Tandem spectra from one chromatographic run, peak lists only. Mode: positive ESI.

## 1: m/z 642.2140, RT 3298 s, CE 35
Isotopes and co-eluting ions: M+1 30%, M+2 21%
ProductMz,rel. int. %
207.1467,13.15
223.0350,21.03
267.0590,30.98
281.1263,9.41
297.1375,4.88
341.0401,9.10
355.0135,78.22
370.9794,100.00
397.2366,3.00
429.0748,28.32
430.2371,2.54
444.9377,37.43
448.2581,2.60
581.3764,2.70
592.5710,7.12
597.3079,8.53
598.3530,3.71
609.2502,5.67
613.3313,4.87
614.2895,2.57
623.2620,13.78
624.3121,4.23

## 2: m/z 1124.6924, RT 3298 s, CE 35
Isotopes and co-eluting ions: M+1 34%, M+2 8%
ProductMz,rel. int. %
994.5088,2.64
995.6279,6.59
1038.6398,4.24
1065.6390,34.30
1066.6353,100.00
1067.6403,6.68
1096.6647,4.13
1105.6305,7.48
1106.6707,25.17

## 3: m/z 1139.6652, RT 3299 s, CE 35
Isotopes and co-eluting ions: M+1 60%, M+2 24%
ProductMz,rel. int. %
1010.6001,4.32
1053.6095,2.59
1081.5764,100.00
1082.7120,10.38
1111.6342,2.96
1121.6194,38.55
1122.6333,3.99

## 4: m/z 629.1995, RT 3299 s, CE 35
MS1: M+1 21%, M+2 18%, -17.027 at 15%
ProductMz,rel. int. %
222.9976,8.29
224.1885,14.31
355.0257,13.34
378.3310,9.12
414.1725,7.56
415.2223,25.34
500.5768,16.28
505.2674,9.41
536.2717,7.95
564.3170,8.52
568.3824,8.20
569.3339,12.76
582.2309,8.27
583.4723,10.64
584.3621,15.38
585.3375,14.32
586.5510,25.05
597.2402,29.59
600.8043,9.14
610.5457,37.43
611.3391,100.00
612.1265,21.53

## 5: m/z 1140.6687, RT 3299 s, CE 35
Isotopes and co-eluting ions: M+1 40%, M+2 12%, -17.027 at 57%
ProductMz,rel. int. %
1010.5632,4.95
1011.6788,2.77
1053.6934,2.38
1054.6426,2.79
1081.6418,100.00
1082.6348,85.79
1083.6128,3.86
1111.5447,2.76
1121.5784,37.28
1122.6388,35.82

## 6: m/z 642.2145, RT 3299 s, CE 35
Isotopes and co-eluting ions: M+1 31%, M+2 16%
ProductMz,rel. int. %
207.0892,15.00
223.0910,22.92
251.1095,3.28
266.9659,27.29
281.1308,12.27
285.0219,3.63
297.0552,8.78
341.1016,10.99
355.1549,76.95
370.9421,100.00
429.0673,24.19
444.9246,38.57
448.2054,3.11
581.2747,3.46
592.5950,8.93
597.3724,10.49
598.4257,4.57
609.2771,3.75
610.4320,2.92
613.2827,4.24
623.3331,9.99
624.2534,3.98

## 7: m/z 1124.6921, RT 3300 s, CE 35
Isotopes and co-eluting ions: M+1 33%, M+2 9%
ProductMz,rel. int. %
864.5713,2.44
994.5380,2.29
995.5720,7.34
1038.6366,4.63
1065.5933,24.46
1066.6108,100.00
1067.6310,6.34
1096.6357,3.04
1105.7720,6.03
1106.6881,23.97
1107.7781,2.07

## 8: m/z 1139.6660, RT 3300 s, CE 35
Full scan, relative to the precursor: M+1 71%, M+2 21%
ProductMz,rel. int. %
1010.4954,4.71
1053.6100,3.93
1081.6036,100.00
1082.6296,8.51
1111.5918,3.06
1121.5985,39.79
1122.5957,2.89

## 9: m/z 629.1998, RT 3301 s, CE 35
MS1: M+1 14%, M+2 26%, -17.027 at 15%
ProductMz,rel. int. %
291.0999,16.24
370.9479,18.71
372.0893,12.15
415.2773,47.53
417.1812,29.08
452.8089,17.37
488.5306,11.44
495.8896,15.64
536.1689,19.01
543.3387,16.48
553.0825,12.95
569.3292,36.06
576.7197,19.71
583.3300,15.80
584.3243,13.21
585.2900,15.87
586.3446,63.57
592.2341,13.33
597.3936,33.84
610.4604,68.46
611.2722,100.00
612.2702,23.19

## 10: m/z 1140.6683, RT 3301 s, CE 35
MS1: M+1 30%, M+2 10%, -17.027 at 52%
ProductMz,rel. int. %
1010.5393,4.61
1011.5841,2.84
1053.6265,2.72
1054.7034,2.16
1081.5841,100.00
1082.6041,75.78
1083.6458,3.09
1111.5929,2.62
1112.7200,2.32
1121.6058,38.11
1122.6318,30.18

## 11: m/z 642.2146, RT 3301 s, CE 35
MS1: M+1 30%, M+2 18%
ProductMz,rel. int. %
191.0338,3.03
207.1529,12.15
223.0245,21.18
267.0544,26.22
281.1280,9.95
297.0483,7.00
341.0286,10.05
355.1111,72.07
370.9691,100.00
429.0554,25.22
444.9398,39.33
448.1732,3.35
538.3273,3.73
581.3036,6.89
592.7577,11.41
597.2973,25.15
598.3328,8.01
609.2325,6.44
610.1624,4.55
613.2493,3.73
623.3024,12.84
624.3242,5.26

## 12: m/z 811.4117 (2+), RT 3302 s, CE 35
ProductMz,rel. int. %
308.1735,2.99
456.2601,2.89
666.0560,12.12
680.0494,57.08
680.9960,9.63
722.6943,14.89
723.6280,2.79
727.7054,3.66
736.5659,100.00
737.5038,20.80
788.1355,17.33
789.0029,3.20
793.2108,7.01
794.1130,3.76
801.7563,5.47
994.4909,3.49
1065.4937,7.65
1066.5055,3.66
1164.5317,15.95
1165.5786,10.77
1221.6274,5.47
1222.6614,3.23

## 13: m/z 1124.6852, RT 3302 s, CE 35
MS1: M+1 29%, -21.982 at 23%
ProductMz,rel. int. %
863.4625,2.81
898.5541,2.03
994.6025,7.20
995.6261,4.58
1037.6660,3.26
1065.6423,100.00
1066.6266,70.65
1067.7012,2.61
1095.6499,3.26
1096.6729,2.70
1105.5908,23.45
1106.6482,17.29

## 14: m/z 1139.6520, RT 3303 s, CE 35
ProductMz,rel. int. %
1010.5378,3.88
1053.5907,3.08
1081.6101,100.00
1082.6570,5.51
1111.6404,2.23
1121.5846,37.94
1122.6064,2.44

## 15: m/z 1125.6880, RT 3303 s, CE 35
ProductMz,rel. int. %
995.6465,7.21
996.6165,3.31
1038.6323,2.75
1066.6172,100.00
1067.6232,44.63
1096.5997,3.01
1106.6748,23.82
1107.6945,12.94

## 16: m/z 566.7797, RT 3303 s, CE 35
ProductMz,rel. int. %
353.1463,5.74
379.1356,3.82
396.2514,17.86
422.4011,3.89
436.3516,4.31
469.7857,4.10
481.3746,4.20
486.2864,10.99
487.0295,7.09
509.3272,5.46
522.5023,6.18
529.8004,21.09
537.6618,3.62
538.3907,100.00
539.3041,11.57
545.0983,3.77
548.1290,3.96
549.1392,24.76
550.8281,6.06
553.3802,4.11
557.1622,12.23
558.1379,12.11

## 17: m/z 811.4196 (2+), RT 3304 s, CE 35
ProductMz,rel. int. %
666.0457,10.17
667.0385,3.57
680.1483,54.59
681.0583,8.02
722.5646,12.48
723.4411,3.83
728.0927,6.14
736.5878,100.00
737.4658,19.06
788.1922,19.87
789.0963,5.73
792.9048,4.50
793.7438,7.96
801.7317,7.57
994.4279,4.31
1065.4600,5.84
1066.4968,5.31
1164.4739,12.48
1165.4766,11.00
1166.5837,3.19
1221.5947,4.57
1222.6187,4.64

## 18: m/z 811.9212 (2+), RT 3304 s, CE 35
ProductMz,rel. int. %
308.1648,2.74
666.3063,11.68
667.0986,5.11
680.3860,63.92
681.4809,6.68
723.0536,16.30
728.5617,4.24
736.7734,100.00
737.5067,43.95
788.5584,23.93
789.4957,3.28
793.3797,3.41
794.0604,7.35
802.2228,9.57
995.4163,3.96
1065.4928,4.28
1066.4928,7.28
1164.6185,8.45
1165.5050,19.17
1166.5270,6.90
1222.5959,8.76
1223.6067,3.89

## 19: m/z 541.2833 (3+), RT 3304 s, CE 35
ProductMz,rel. int. %
491.3825,22.07
497.8126,7.18
509.6996,12.30
525.5019,8.82
526.2318,3.29
582.6699,2.04
626.3441,3.05
679.8814,5.81
680.5137,5.98
736.2945,100.00
736.9624,95.80

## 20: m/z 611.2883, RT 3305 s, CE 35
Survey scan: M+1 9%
ProductMz,rel. int. %
195.0849,11.12
196.1433,5.62
236.1866,6.71
237.1118,3.85
365.2300,5.33
366.2455,10.40
367.2867,3.55
368.2406,6.42
369.1755,9.04
397.2903,43.46
398.2855,100.00
399.2235,16.41
435.2543,2.73
436.2676,7.21
437.2095,14.07
448.2357,43.19
449.2391,90.77
450.1890,25.24
578.3024,29.17
579.2715,8.06
592.2956,3.48
593.2578,4.95

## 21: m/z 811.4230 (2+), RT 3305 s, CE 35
ProductMz,rel. int. %
666.0308,14.07
679.8306,23.40
680.5076,26.93
681.4604,2.79
722.3436,7.76
723.0961,8.09
727.6884,3.38
736.5602,100.00
737.5093,17.58
787.8792,8.71
788.6245,11.47
793.0505,7.75
793.9516,3.12
801.8199,6.84
994.5112,3.34
1065.4641,6.51
1066.4814,4.02
1164.5323,16.37
1165.5435,10.27
1166.5763,3.09
1221.6140,6.00
1222.5684,4.07

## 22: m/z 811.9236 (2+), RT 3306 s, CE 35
ProductMz,rel. int. %
308.2456,2.10
666.4246,9.77
680.3043,36.67
681.0720,11.19
722.8034,9.01
723.5452,4.94
728.1152,3.42
736.9653,100.00
738.0348,9.56
788.6003,17.94
789.6354,3.47
793.5948,5.18
794.3991,4.15
802.2289,6.60
995.6580,2.15
1065.4771,2.73
1066.5298,5.51
1164.6166,4.94
1165.6279,15.27
1166.5691,6.16
1221.6490,3.03
1222.5452,5.34

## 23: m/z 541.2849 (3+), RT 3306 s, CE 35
ProductMz,rel. int. %
456.2047,2.73
482.0004,2.40
491.3646,24.94
497.9627,8.14
509.5192,11.78
510.1207,5.80
525.6210,12.95
582.8620,5.11
626.3387,3.33
679.8217,4.27
680.4336,4.72
736.3132,100.00
736.9640,91.16

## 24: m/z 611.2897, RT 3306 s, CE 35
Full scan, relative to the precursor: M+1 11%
ProductMz,rel. int. %
195.0600,13.42
196.1156,6.30
236.1722,7.40
365.1784,7.20
366.2515,12.55
367.2312,3.35
368.2126,4.70
369.2293,8.53
397.2438,45.29
398.2900,100.00
399.2878,23.69
435.3468,4.34
436.1925,6.77
437.2271,14.70
438.2922,4.07
448.2534,42.29
449.2433,97.31
450.2076,25.51
577.6603,4.82
578.3497,23.00
579.3359,9.88
593.3389,4.76

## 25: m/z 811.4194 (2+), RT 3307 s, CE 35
ProductMz,rel. int. %
666.1490,11.13
679.8353,25.05
680.5548,21.96
681.4529,2.70
722.6852,12.13
723.5923,3.20
728.1327,3.40
736.6330,100.00
737.5560,15.41
788.1315,15.62
789.1851,4.93
793.2729,6.71
794.1320,3.12
801.7195,7.12
994.5188,2.68
1065.4596,5.60
1066.5017,3.58
1164.5500,14.61
1165.5311,12.28
1166.5967,2.86
1221.6379,7.61
1222.6215,3.70

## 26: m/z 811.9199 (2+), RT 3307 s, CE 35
ProductMz,rel. int. %
308.2168,2.76
666.1747,10.59
666.9733,6.34
680.4651,60.21
681.4411,4.82
722.8613,13.88
723.4891,4.05
728.0930,6.93
736.8414,100.00
737.6019,34.40
788.6163,20.85
793.4290,5.27
794.0349,7.48
802.1562,6.88
994.5298,2.72
995.5222,3.31
1065.4769,5.03
1066.5093,8.01
1164.7478,9.47
1165.6210,17.24
1166.5845,6.24
1222.6101,7.83

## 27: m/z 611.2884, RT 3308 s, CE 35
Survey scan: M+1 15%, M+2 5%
ProductMz,rel. int. %
195.0712,14.65
196.1737,5.93
236.1664,5.74
237.1456,4.68
337.2477,2.61
365.1742,4.72
366.2380,12.57
367.2817,2.75
368.1993,5.64
369.2535,8.90
397.2626,46.51
398.2883,98.00
399.2505,14.16
435.0397,3.58
436.1716,6.65
437.1306,13.64
448.2231,41.36
449.2427,100.00
450.3271,17.47
578.2886,32.13
579.3004,8.72
593.3515,4.52

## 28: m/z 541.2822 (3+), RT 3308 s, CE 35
ProductMz,rel. int. %
491.3714,10.74
497.8839,3.03
509.8090,8.25
525.3977,3.13
526.0403,2.89
582.9374,2.11
680.0574,4.40
736.6064,100.00

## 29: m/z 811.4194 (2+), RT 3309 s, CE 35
ProductMz,rel. int. %
666.1206,11.05
666.9506,3.24
679.8148,25.59
680.5115,30.25
681.4448,3.35
722.6271,12.55
728.1883,3.11
736.5972,100.00
737.5377,15.41
788.0850,20.43
788.9851,3.31
793.2339,7.94
794.0978,5.33
802.0575,3.89
994.5354,3.92
1065.5056,6.72
1066.4586,3.70
1164.5059,15.60
1165.5552,10.42
1166.6746,4.61
1221.5693,6.38
1222.5327,5.08

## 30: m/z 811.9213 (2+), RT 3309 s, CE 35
ProductMz,rel. int. %
308.1840,3.36
666.2645,11.05
666.9080,4.18
680.4407,66.02
681.5216,7.03
723.0060,14.39
728.1747,6.27
736.8224,100.00
737.5056,43.60
788.6074,22.06
793.4682,6.63
794.1523,6.23
802.2181,10.03
995.4563,4.53
1065.4592,3.78
1066.4729,6.40
1164.7133,10.27
1165.6357,18.24
1166.6102,7.48
1221.5049,3.37
1222.5854,8.19
1223.5891,3.21

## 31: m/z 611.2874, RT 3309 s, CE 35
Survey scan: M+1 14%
ProductMz,rel. int. %
195.0081,16.15
196.1021,7.53
236.1484,5.03
237.1299,4.74
365.3297,6.03
366.2955,11.22
367.2547,3.82
368.2556,5.05
369.2288,8.54
397.2334,36.38
398.2650,100.00
399.2951,24.74
435.3069,5.03
436.1260,7.26
437.1652,13.44
438.2319,3.63
448.1907,44.90
449.1928,98.14
450.2764,23.89
578.2083,32.35
579.1880,9.15
593.1990,5.73

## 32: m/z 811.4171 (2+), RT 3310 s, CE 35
ProductMz,rel. int. %
308.1249,2.05
666.1127,13.34
680.0640,44.17
680.9853,8.45
722.6235,12.89
723.5209,2.19
727.6633,6.00
736.5782,100.00
737.4995,20.52
788.1561,20.72
789.0344,3.89
793.0727,9.73
794.1304,3.48
801.6339,5.52
994.4649,3.73
1065.4434,7.60
1066.5525,3.62
1164.4562,14.20
1165.5104,9.38
1166.5833,3.36
1221.5839,6.33
1222.5674,3.61

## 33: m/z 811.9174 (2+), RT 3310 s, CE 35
ProductMz,rel. int. %
308.2048,3.18
666.4335,16.46
680.2442,50.78
681.0491,23.05
723.0652,14.93
728.1204,5.69
736.7938,100.00
737.5609,47.24
788.5158,23.74
789.4952,4.56
793.7025,11.46
794.5816,4.17
802.1885,9.16
995.4818,3.24
1065.5271,4.13
1066.5411,7.84
1164.5190,8.31
1165.5551,19.64
1166.5818,6.96
1221.4985,3.30
1222.5355,8.58
1223.6270,4.79

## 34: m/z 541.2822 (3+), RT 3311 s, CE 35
ProductMz,rel. int. %
491.3951,14.12
509.7477,7.80
525.6393,6.84
582.8151,2.72
679.8251,3.82
736.5798,100.00
737.3911,4.80

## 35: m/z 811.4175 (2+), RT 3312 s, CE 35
ProductMz,rel. int. %
538.2845,4.47
666.0630,18.07
680.1233,80.62
681.1042,12.12
722.5964,17.52
723.5853,6.03
736.3026,90.72
737.0098,100.00
737.9655,7.43
788.1061,30.10
789.1027,7.96
793.1805,10.05
793.8984,6.52
794.5650,5.17
801.8355,12.63
994.4313,6.24
1065.4680,12.34
1066.5179,7.52
1164.4735,25.51
1165.4808,14.39
1221.5698,11.10
1222.6954,5.22

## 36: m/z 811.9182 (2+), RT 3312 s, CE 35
ProductMz,rel. int. %
666.2021,13.07
667.0877,5.62
680.2795,46.95
680.9915,20.89
722.8312,11.19
723.6238,5.82
728.1247,7.03
736.8008,100.00
737.4169,34.99
738.0295,9.58
788.3125,16.49
789.1243,11.08
793.7302,9.45
794.5380,3.78
802.2431,9.55
995.4521,3.82
1065.4900,4.73
1066.4969,7.18
1164.6484,10.16
1165.5564,19.82
1166.5658,6.89
1222.6005,7.18

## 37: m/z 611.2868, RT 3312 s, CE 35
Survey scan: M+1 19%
ProductMz,rel. int. %
174.1944,2.38
195.1219,12.85
196.1737,6.59
237.2981,3.47
365.1804,6.38
366.2245,10.19
367.2815,3.99
368.2621,5.83
369.2544,8.80
397.3021,40.82
398.3027,97.80
399.3681,17.48
436.3204,8.28
437.1905,13.09
438.1506,2.56
448.2377,40.01
449.2447,100.00
450.2554,21.26
578.2471,30.40
579.3264,9.38
592.3086,3.15
593.3039,5.47

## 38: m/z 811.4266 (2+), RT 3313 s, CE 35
ProductMz,rel. int. %
666.0368,15.89
679.8595,48.12
680.5467,47.27
681.4631,5.35
722.6546,18.71
723.4081,5.22
727.7054,10.23
736.2770,87.30
737.0417,100.00
737.9641,6.43
788.0977,29.08
788.9822,7.45
793.3177,12.50
794.2606,4.65
801.7096,13.20
1065.4838,12.46
1066.4524,7.57
1164.5697,28.64
1165.5532,16.13
1166.5833,4.91
1221.5934,12.54
1222.5559,7.18

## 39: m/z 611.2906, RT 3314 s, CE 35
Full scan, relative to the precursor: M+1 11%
ProductMz,rel. int. %
195.0491,13.10
196.1591,5.45
236.0939,6.34
237.2367,4.32
337.2054,2.66
365.2720,4.95
366.1948,12.94
367.3074,4.66
368.1170,5.19
369.2615,8.39
397.2359,41.48
398.2146,93.02
399.2620,16.37
436.1991,4.82
437.1302,12.04
438.0706,2.71
448.1827,40.87
449.1964,100.00
450.2487,18.29
578.2813,32.86
579.2606,9.25
593.3087,4.07

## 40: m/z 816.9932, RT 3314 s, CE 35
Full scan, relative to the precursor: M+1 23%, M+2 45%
ProductMz,rel. int. %
242.1136,8.74
244.0008,6.00
343.9603,7.07
346.0110,15.12
346.9815,2.49
348.0109,7.86
438.0352,33.96
438.9784,12.10
439.9820,100.00
441.0289,22.66
441.9767,47.44
443.0175,2.55
456.6768,3.13
457.5355,7.49
532.0827,4.48
533.0200,2.33
533.9543,10.82
534.9954,3.40
535.9733,9.83
619.1349,4.42
621.1356,3.73
743.4374,2.32

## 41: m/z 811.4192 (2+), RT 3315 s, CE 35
ProductMz,rel. int. %
308.1751,3.64
666.0615,14.17
666.9833,3.37
680.1285,53.76
681.1273,9.70
722.6796,12.08
723.5967,2.84
727.6288,3.77
736.5966,100.00
737.5505,14.29
788.0927,17.13
789.0165,4.62
793.2295,8.96
801.7099,5.20
994.5288,5.82
1065.4796,8.54
1066.5442,4.14
1164.6460,17.14
1165.6112,9.45
1166.6823,3.52
1221.5571,6.93
1222.5371,4.98

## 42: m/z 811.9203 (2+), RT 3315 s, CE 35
ProductMz,rel. int. %
666.2100,12.15
666.9986,4.93
680.2625,55.62
681.0306,30.62
722.7816,14.67
723.7219,7.08
728.1575,6.74
736.7934,100.00
737.3962,38.87
738.0543,12.82
788.5717,27.32
793.2563,4.61
793.9046,10.35
802.2672,10.05
995.5286,5.57
1065.4950,4.10
1066.5654,7.60
1067.4856,4.73
1164.4541,7.48
1165.5507,19.56
1166.6053,11.62
1222.5559,9.54

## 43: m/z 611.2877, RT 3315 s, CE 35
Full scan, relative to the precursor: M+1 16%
ProductMz,rel. int. %
195.1049,13.29
196.0741,6.14
236.1617,6.34
237.1522,3.54
365.3382,6.73
366.2841,10.35
368.2394,8.62
369.2065,8.22
397.2501,40.92
398.2515,96.29
399.2546,13.92
435.2178,3.29
436.2501,8.14
437.2103,13.34
438.3297,2.72
448.2463,42.53
449.2216,100.00
450.1971,17.33
578.3007,31.52
579.3763,8.01
592.2858,3.70
593.2119,5.05

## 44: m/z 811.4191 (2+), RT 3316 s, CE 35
ProductMz,rel. int. %
308.1631,2.65
665.8663,8.45
666.5544,7.79
679.8000,24.73
680.5276,31.27
722.7300,9.00
727.6871,3.78
736.5896,100.00
737.5558,14.05
788.1901,21.98
789.1312,3.16
792.9616,4.24
793.6409,6.29
801.7231,7.90
994.4749,4.32
1065.5142,5.41
1066.4537,3.59
1164.5696,15.56
1165.5747,9.81
1166.5244,4.39
1221.5000,6.63
1222.5754,4.21

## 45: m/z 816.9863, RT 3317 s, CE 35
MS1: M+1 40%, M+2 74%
ProductMz,rel. int. %
241.9857,6.37
244.1260,3.58
344.0336,7.88
344.9588,3.04
346.0458,16.88
347.9620,7.29
437.9718,29.17
439.0803,15.32
440.0153,100.00
441.0129,23.74
442.0781,48.07
442.9926,2.99
455.3688,3.32
456.8002,3.02
457.5557,4.39
459.1599,2.72
532.0175,2.67
534.0913,12.27
534.9812,3.59
535.9448,7.86
619.0598,5.86
621.1431,3.76

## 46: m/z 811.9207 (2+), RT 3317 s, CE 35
ProductMz,rel. int. %
308.2258,3.31
666.2022,9.55
666.9687,3.94
680.3192,39.45
681.1751,14.40
722.8986,11.49
723.6389,4.95
728.1050,6.71
736.8565,100.00
737.5574,32.59
788.5809,24.32
789.6578,2.91
793.3704,5.71
794.0029,3.96
801.9122,3.42
802.5423,6.26
995.5722,4.90
1066.6229,6.99
1164.5902,6.66
1165.5789,17.04
1166.5919,6.88
1222.6266,8.45

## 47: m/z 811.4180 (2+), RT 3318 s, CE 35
ProductMz,rel. int. %
665.8201,5.26
666.4669,4.38
679.9182,29.20
680.5668,26.68
722.5944,11.37
723.6136,3.03
728.2211,3.37
736.5732,100.00
737.5870,14.81
788.1202,17.16
788.9995,4.20
793.4879,11.27
801.6094,5.65
994.3780,3.00
995.4607,2.41
1065.4553,7.21
1066.4272,3.58
1164.5507,16.83
1165.5477,8.54
1166.5623,3.03
1221.5557,5.41
1222.5365,5.42

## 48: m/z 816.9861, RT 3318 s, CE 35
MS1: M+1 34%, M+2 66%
ProductMz,rel. int. %
242.0678,6.41
244.0375,3.73
343.9314,9.19
345.9097,20.39
346.9369,2.50
347.9997,6.90
437.9633,29.39
438.9815,11.90
439.9530,100.00
440.9191,19.18
441.9437,48.29
443.0018,3.16
456.9437,3.42
457.8656,5.36
531.9859,3.59
532.9615,2.34
534.0046,12.55
534.9471,4.55
536.0534,4.83
619.0871,5.74
621.0567,3.89
722.9053,3.12

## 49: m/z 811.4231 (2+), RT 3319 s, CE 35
ProductMz,rel. int. %
666.1824,14.21
679.7927,26.05
680.5041,29.96
681.4506,2.82
722.6616,14.12
727.8370,4.68
728.5551,2.49
736.5924,100.00
737.5422,13.33
788.1458,18.10
789.0452,3.17
793.2909,8.12
793.8922,4.00
801.6588,6.25
994.5166,4.32
1065.4854,6.68
1066.5148,4.23
1164.5643,14.75
1165.5430,10.91
1166.5518,2.60
1221.6495,8.64
1222.5559,4.21

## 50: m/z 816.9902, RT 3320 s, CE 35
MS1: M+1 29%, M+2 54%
ProductMz,rel. int. %
242.1378,6.96
244.0954,4.69
343.8530,7.79
345.9682,14.95
347.0221,2.87
348.0800,10.14
438.0020,22.05
438.9981,12.23
439.9910,100.00
440.9622,20.03
442.0336,52.34
455.0712,3.27
456.3471,3.95
457.4346,5.17
531.8258,2.79
533.9609,14.79
534.9039,4.70
535.8956,4.26
617.0656,2.60
619.0263,4.29
621.1018,6.40
722.8578,2.55

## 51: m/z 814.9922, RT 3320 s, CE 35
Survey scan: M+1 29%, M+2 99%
ProductMz,rel. int. %
242.0104,7.92
244.0381,3.97
341.9337,3.72
344.0992,15.25
344.9880,2.04
345.9502,18.57
437.9454,96.78
439.0786,23.69
439.9484,100.00
440.9755,4.51
455.5126,5.27
456.9305,3.61
531.9536,11.82
533.1361,3.66
534.0386,17.18
617.1049,6.37
618.2840,3.00
619.2365,6.35
720.8691,3.76

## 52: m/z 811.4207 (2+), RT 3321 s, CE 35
ProductMz,rel. int. %
665.7656,7.40
666.6262,8.02
679.7628,27.27
680.4893,34.42
722.3709,10.02
723.1430,8.47
727.8464,4.35
736.6290,100.00
737.5285,23.21
787.9074,12.32
788.6385,14.49
793.1977,8.25
794.1412,5.69
801.8370,7.79
994.4277,4.50
1065.4196,6.38
1066.4791,5.41
1164.4888,15.08
1165.5237,12.08
1166.4794,3.64
1221.6233,6.00
1222.6023,4.02

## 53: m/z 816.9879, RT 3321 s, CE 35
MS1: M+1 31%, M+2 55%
ProductMz,rel. int. %
242.0893,6.38
244.0647,5.27
343.8308,7.64
344.8680,3.08
345.9585,15.93
347.0156,2.40
348.0409,6.17
437.9579,29.39
438.9764,16.25
439.9634,100.00
441.0267,20.06
442.0236,46.36
456.7006,2.60
458.7318,2.56
532.0244,3.35
533.0219,2.66
533.9884,13.65
534.9512,4.32
536.0142,7.66
619.0502,6.22
621.0991,3.24
722.8831,2.26

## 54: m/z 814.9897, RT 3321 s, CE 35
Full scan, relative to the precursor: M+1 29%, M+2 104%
ProductMz,rel. int. %
242.0461,10.35
244.0603,3.87
342.0284,2.46
344.0399,13.72
345.1108,2.15
346.0724,17.55
437.9218,77.69
438.9432,17.97
439.9568,100.00
441.0370,7.93
456.7245,3.35
532.0031,11.87
533.1066,4.72
533.9489,13.56
616.9996,4.93
618.1133,2.03
619.1282,7.64

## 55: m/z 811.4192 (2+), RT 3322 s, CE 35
ProductMz,rel. int. %
665.8505,8.20
666.5744,7.28
680.0980,45.07
680.9794,9.81
722.3727,7.01
723.1332,8.27
727.7047,3.76
736.6014,100.00
737.5197,18.74
787.8399,10.17
788.5613,10.66
793.1290,5.02
794.0660,4.54
801.7471,6.89
994.5507,4.21
1065.4628,7.82
1066.5354,4.63
1164.5933,17.87
1165.5483,10.05
1166.4973,3.27
1221.6685,5.59
1222.6548,4.74

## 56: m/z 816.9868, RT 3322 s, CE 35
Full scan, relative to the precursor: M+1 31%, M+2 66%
ProductMz,rel. int. %
242.1030,6.54
244.1344,5.70
343.8807,9.38
345.3008,2.51
346.0176,15.08
347.9807,6.77
437.9803,35.18
439.2568,23.05
439.9924,100.00
441.0308,28.86
441.9528,49.76
443.0112,3.05
455.4539,2.84
456.5345,2.93
531.9779,3.75
532.9393,3.04
533.9969,13.44
534.9897,4.88
536.0992,5.74
619.1293,5.94
620.1823,2.64
621.0172,3.81

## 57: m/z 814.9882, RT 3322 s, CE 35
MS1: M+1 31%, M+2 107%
ProductMz,rel. int. %
242.0418,9.29
244.0465,3.27
341.9247,3.87
343.9221,12.14
346.0452,16.22
437.9258,74.17
438.9094,19.82
439.9184,100.00
441.0843,5.64
455.4114,4.46
457.4314,4.96
531.9035,10.82
533.1136,4.54
533.9864,11.52
617.2088,2.73
619.0374,4.47

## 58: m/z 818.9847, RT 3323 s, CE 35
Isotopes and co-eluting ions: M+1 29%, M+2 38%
ProductMz,rel. int. %
244.1983,6.60
346.0933,12.77
348.0115,17.09
438.1888,9.74
439.1542,8.44
439.9969,79.10
441.0031,37.89
441.9540,100.00
442.9565,20.89
443.9283,19.76
459.3752,7.67
534.0695,8.21
535.9703,15.67
680.1089,23.38
722.5897,7.35
736.4993,34.23
744.5126,10.89
777.9050,15.15
778.6857,6.32
786.4161,22.52
787.0807,28.03
801.4102,6.90

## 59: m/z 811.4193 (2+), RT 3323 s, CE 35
ProductMz,rel. int. %
308.2366,4.86
666.0768,18.74
680.1157,84.18
681.0327,13.96
722.6035,19.49
727.3702,4.45
728.1061,7.62
736.3539,100.00
737.0914,98.10
737.9717,4.41
788.1689,30.98
789.1508,4.88
793.6146,17.02
801.7668,11.36
994.3811,6.10
1065.5186,12.12
1066.5383,7.18
1164.5415,28.59
1165.5229,15.73
1166.6726,5.65
1221.5940,11.47
1222.5223,7.48

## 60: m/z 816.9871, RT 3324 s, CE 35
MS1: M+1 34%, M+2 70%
ProductMz,rel. int. %
242.0997,6.93
244.0856,2.66
344.0280,6.59
345.9743,19.47
347.0335,2.93
348.0004,5.75
437.9752,29.00
439.0471,13.27
439.9128,100.00
441.0345,23.73
441.9418,44.68
443.0889,3.21
456.9699,3.90
531.9516,3.62
533.1436,3.62
533.9787,12.24
534.9916,2.71
536.0196,6.42
618.2838,2.21
619.1837,5.53
621.0950,4.59
722.7842,2.27

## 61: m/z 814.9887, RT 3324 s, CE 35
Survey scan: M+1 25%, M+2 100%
ProductMz,rel. int. %
242.0757,10.03
243.9873,3.84
341.9664,4.13
343.9557,18.71
345.2701,5.05
346.0409,16.26
437.9302,87.65
438.9250,21.97
439.9542,100.00
440.9582,11.17
456.8056,4.39
531.9980,10.13
533.1353,4.48
533.9665,13.59
617.0300,5.65
619.0515,5.85
721.0010,2.25

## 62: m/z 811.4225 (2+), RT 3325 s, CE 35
ProductMz,rel. int. %
665.8250,8.72
666.5905,7.28
680.0660,46.39
681.0846,8.86
722.6529,12.72
723.6727,2.81
727.7150,4.82
728.4829,2.70
736.5804,100.00
737.4944,17.20
788.1246,17.16
789.0911,5.07
793.1986,8.47
801.6552,6.20
994.4412,4.18
1065.4808,7.04
1066.5314,3.53
1164.4961,14.17
1165.5002,10.35
1166.5394,3.96
1221.5704,6.38
1222.5942,3.63

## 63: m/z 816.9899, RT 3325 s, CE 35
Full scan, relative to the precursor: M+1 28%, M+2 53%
ProductMz,rel. int. %
242.0358,6.23
244.0233,4.08
343.9432,10.02
345.1945,2.67
345.9644,16.63
347.9340,6.92
437.9612,28.27
439.0881,13.77
439.9699,100.00
441.0052,20.84
441.9927,40.82
443.0244,2.43
457.5378,5.43
459.2936,4.70
532.0605,3.09
533.2025,2.82
534.0088,12.66
535.0397,3.80
535.9703,6.40
619.0115,6.41
620.0818,2.26
621.0549,3.15

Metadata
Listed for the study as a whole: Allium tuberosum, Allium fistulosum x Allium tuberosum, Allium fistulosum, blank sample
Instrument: LTQ-FT (Thermo Fisher Scientific)
Run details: organism: Allium fistulosum x Allium tuberosum; tissue: leaf; cultivar: Nakamidori
Project: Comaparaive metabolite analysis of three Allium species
